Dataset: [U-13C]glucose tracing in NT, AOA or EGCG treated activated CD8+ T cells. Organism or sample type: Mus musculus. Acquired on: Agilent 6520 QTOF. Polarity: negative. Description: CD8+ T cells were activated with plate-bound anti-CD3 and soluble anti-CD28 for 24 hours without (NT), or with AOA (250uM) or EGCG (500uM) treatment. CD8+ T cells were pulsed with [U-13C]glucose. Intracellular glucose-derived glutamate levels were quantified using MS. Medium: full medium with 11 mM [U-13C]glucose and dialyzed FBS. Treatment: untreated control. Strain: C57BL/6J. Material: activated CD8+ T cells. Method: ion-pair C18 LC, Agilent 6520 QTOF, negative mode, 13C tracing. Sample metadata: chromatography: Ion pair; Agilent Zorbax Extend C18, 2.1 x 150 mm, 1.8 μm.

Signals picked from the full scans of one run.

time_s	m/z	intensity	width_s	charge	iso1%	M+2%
141	415.008	1.2e3	9	-	-	-
141	246.998	1.5e3	1	-	-	-
141	387.015	1.4e3	2	-	-	-
141	369.002	1.3e3	4	-	-	-
141	377.003	1.3e3	18	-	-	-
141	485.011	1.2e3	20	-	-	-
142	281.000	1.7e3	2	-	-	-
142	335.004	1.4e3	27	-	-	-
142	103.032	1.2e3	9	-	-	-
142	241.007	2.3e3	20	-	-	-
142	375.002	1.6e3	7	-	-	-
142	389.000	1.2e3	2	-	-	-
142	252.997	1.5e3	4	-	-	-
142	345.004	1.3e3	9	-	-	-
142	305.008	1.6e3	9	-	-	-
142	413.007	1.3e3	10	-	-	-
143	244.996	2.2e3	3	-	-	-
143	285.001	1.4e3	7	-	-	-
143	311.000	1.2e3	16	-	-	-
143	407.005	1.4e3	12	-	-	-
143	273.012	1.9e3	32	-	-	-
143	353.025	1.5e3	5	-	-	-
143	262.998	1.3e3	5	-	-	-
143	441.001	1.2e3	7	-	-	-
143	375.005	1.6e3	3	-	-	-
143	337.011	1.6e3	3	-	-	-
144	149.026	2.4e3	10	-	-	-
144	250.999	1.5e3	8	-	-	-
144	238.999	1.3e3	11	-	-	-
144	264.994	1.9e3	12	-	-	-
144	359.002	1.8e3	19	-	-	-
144	417.009	1.5e3	20	-	-	-
144	469.014	1.3e3	17	-	-	-
144	303.004	1.3e3	2	-	-	-
144	319.002	1.7e3	6	-	-	-
144	330.993	1.4e3	2	-	-	-
144	371.004	1.4e3	5	-	-	-
144	383.008	1.3e3	10	-	-	-
144	294.997	1.5e3	18	-	-	-
144	425.007	1.2e3	5	-	-	-
145	431.005	1.4e3	5	-	-	-
145	103.033	1.2e3	4	-	-	-
145	423.007	1.6e3	5	-	-	-
145	289.004	1.5e3	8	-	-	-
145	327.000	1.5e3	12	-	-	-
145	247.000	1.5e3	4	-	-	-
145	289.009	1.4e3	2	-	-	-
145	377.006	1.2e3	4	-	-	-
145	127.003	1.2e3	24	-	-	-
145	333.006	1.5e3	11	-	-	-
145	387.009	1.3e3	5	-	-	-
146	337.007	1.6e3	2	-	-	-
146	274.997	1.4e3	8	-	-	-
146	191.009	1.3e3	6	-	-	-
146	349.002	1.3e3	5	-	-	-
146	223.010	1.2e3	6	-	-	-
146	241.004	2.4e3	5	-	-	-
146	377.000	1.3e3	3	-	-	-
146	264.998	2.1e3	8	-	-	-
146	225.000	1.3e3	13	-	-	-
146	330.998	1.3e3	2	-	-	-
147	455.007	1.5e3	18	-	-	-
147	381.006	1.4e3	3	-	-	-
147	421.010	1.3e3	18	-	-	-
147	403.011	1.3e3	7	-	-	-
147	453.008	1.2e3	8	-	-	-
147	252.995	1.2e3	3	-	-	-
147	325.002	1.8e3	14	-	-	-
147	395.001	1.3e3	6	-	-	-
147	399.010	1.3e3	7	-	-	-
147	159.006	1.2e3	1	-	-	-
147	263.000	1.4e3	3	-	-	-
147	347.004	1.2e3	14	-	-	-
147	103.030	1.2e3	3	-	-	-
147	267.002	1.2e3	3	-	-	-
147	413.010	1.2e3	4	-	-	-
147	359.003	1.5e3	2	-	-	-
147	363.003	1.3e3	4	-	-	-
148	353.036	2.2e3	5	-	-	-
148	281.000	1.5e3	3	-	-	-
148	371.006	1.3e3	16	-	-	-
148	467.009	1.2e3	14	-	-	-
148	303.001	1.4e3	25	-	-	-
148	209.004	2.4e3	30	-	-	-
148	367.008	1.3e3	8	-	-	-
148	150.999	1.2e3	10	-	-	-
148	301.002	1.8e3	25	-	-	-
148	321.004	1.6e3	12	-	-	-
148	385.005	1.5e3	26	-	-	-
148	348.998	1.3e3	3	-	-	-
148	159.010	1.2e3	14	-	-	-
149	326.997	2.0e3	2	-	-	-
149	306.999	1.7e3	5	-	-	-
149	247.000	1.4e3	2	-	-	-
149	431.006	1.3e3	15	-	-	-
149	337.011	1.5e3	2	-	-	-
149	409.000	1.4e3	10	-	-	-
149	361.000	2.0e3	37	-	-	-
149	377.000	1.3e3	3	-	-	-
149	315.006	1.3e3	8	-	-	-
149	266.997	1.2e3	5	-	-	-
149	406.999	1.2e3	2	-	-	-
150	149.026	1.7e3	2	-	-	-
150	389.004	1.5e3	13	-	-	-
150	262.996	1.4e3	4	-	-	-
150	433.008	1.3e3	7	-	-	-
150	218.991	2.2e3	27	-	-	-
150	335.003	1.6e3	21	-	-	-
150	331.000	1.5e3	7	-	-	-
150	180.989	1.8e3	12	-	-	-
150	246.996	1.5e3	7	-	-	-
150	274.997	1.3e3	6	-	-	-
150	223.007	1.3e3	2	-	-	-
150	377.005	1.2e3	3	-	-	-
150	333.008	1.6e3	3	-	-	-
150	411.004	1.4e3	6	-	-	-
150	394.998	1.3e3	1	-	-	-
150	168.995	1.3e3	6	-	-	-
151	319.002	1.7e3	9	-	-	-
151	289.004	1.4e3	6	-	-	-
151	294.998	1.2e3	2	-	-	-
151	415.012	1.1e3	8	-	-	-
151	425.005	1.2e3	16	-	-	-
151	387.011	1.5e3	7	-	-	-
151	212.996	1.5e3	5	-	-	-
151	365.008	1.2e3	3	-	-	-
151	252.999	1.2e3	5	-	-	-
152	148.024	1.9e3	25	-	-	-
152	256.997	1.7e3	19	-	-	-
152	395.005	1.4e3	7	-	-	-
152	241.006	2.2e3	10	-	-	-
152	337.009	1.7e3	6	-	-	-
152	294.995	1.6e3	2	-	-	-
152	487.010	1.5e3	14	-	-	-
152	369.006	1.4e3	9	-	-	-
153	244.993	3.2e3	17	-	-	-
153	264.998	2.0e3	5	-	-	-
153	228.996	1.5e3	9	-	-	-
153	162.995	1.4e3	2	-	-	-
153	276.996	2.3e3	20	-	-	-
153	149.024	1.9e3	3	-	-	-
153	191.007	1.5e3	10	-	-	-
153	305.008	1.7e3	3	-	-	-
153	425.008	1.2e3	3	-	-	-
154	377.001	1.3e3	3	-	-	-
154	278.993	1.7e3	30	-	-	-
154	301.003	1.7e3	3	-	-	-
154	485.006	1.2e3	5	-	-	-
154	341.003	2.1e3	30	-	-	-
154	231.000	1.3e3	2	-	-	-
154	325.002	1.7e3	5	-	-	-
154	287.005	1.5e3	2	-	-	-
154	326.996	1.4e3	1	-	-	-
155	505.007	1.4e3	2	-	-	-
155	451.013	1.2e3	5	-	-	-
155	363.007	1.4e3	12	-	-	-
155	429.007	1.2e3	12	-	-	-
155	323.006	2.1e3	31	-	-	-
155	168.993	1.4e3	12	-	-	-
155	330.996	1.4e3	3	1	19	-
155	427.006	1.3e3	11	-	-	-
156	280.998	2.0e3	5	-	-	-
156	321.006	1.5e3	10	-	-	-
156	333.005	1.5e3	5	-	-	-
156	369.002	1.5e3	5	-	-	-
156	285.000	1.5e3	11	-	-	-
156	435.012	1.4e3	2	-	-	-
156	327.001	1.4e3	2	-	-	-
156	207.001	1.2e3	24	-	-	-
156	407.004	1.2e3	8	-	-	-
156	375.002	1.7e3	16	-	-	-
156	324.997	1.6e3	2	-	-	-
156	212.994	1.4e3	4	-	-	-
157	419.012	1.5e3	38	-	-	-
157	367.005	1.5e3	19	-	-	-
157	379.004	1.4e3	6	-	-	-
157	249.976	1.3e3	5	-	-	-
157	323.003	2.2e3	2	-	-	-
157	299.001	1.6e3	19	-	-	-
157	283.004	1.4e3	29	-	-	-
157	59.013	1.3e3	18	-	-	-
157	337.007	1.9e3	5	-	-	-
157	180.990	1.9e3	8	-	-	-
157	228.993	1.5e3	2	-	-	-
157	403.008	1.4e3	8	-	-	-
157	435.005	1.2e3	4	-	-	-
158	423.006	1.4e3	10	-	-	-
158	317.004	1.4e3	8	-	-	-
158	385.004	1.3e3	5	-	-	-
158	236.992	1.2e3	2	-	-	-
158	433.007	1.3e3	6	-	-	-
158	437.010	1.5e3	19	-	-	-
158	457.005	1.3e3	4	-	-	-
158	408.998	1.3e3	2	-	-	-
158	411.006	1.2e3	6	-	-	-
158	103.030	1.6e3	15	-	-	-
158	375.006	1.4e3	2	-	-	-
158	377.002	1.3e3	2	-	-	-
159	251.001	1.5e3	14	-	-	-
159	228.997	1.4e3	3	-	-	-
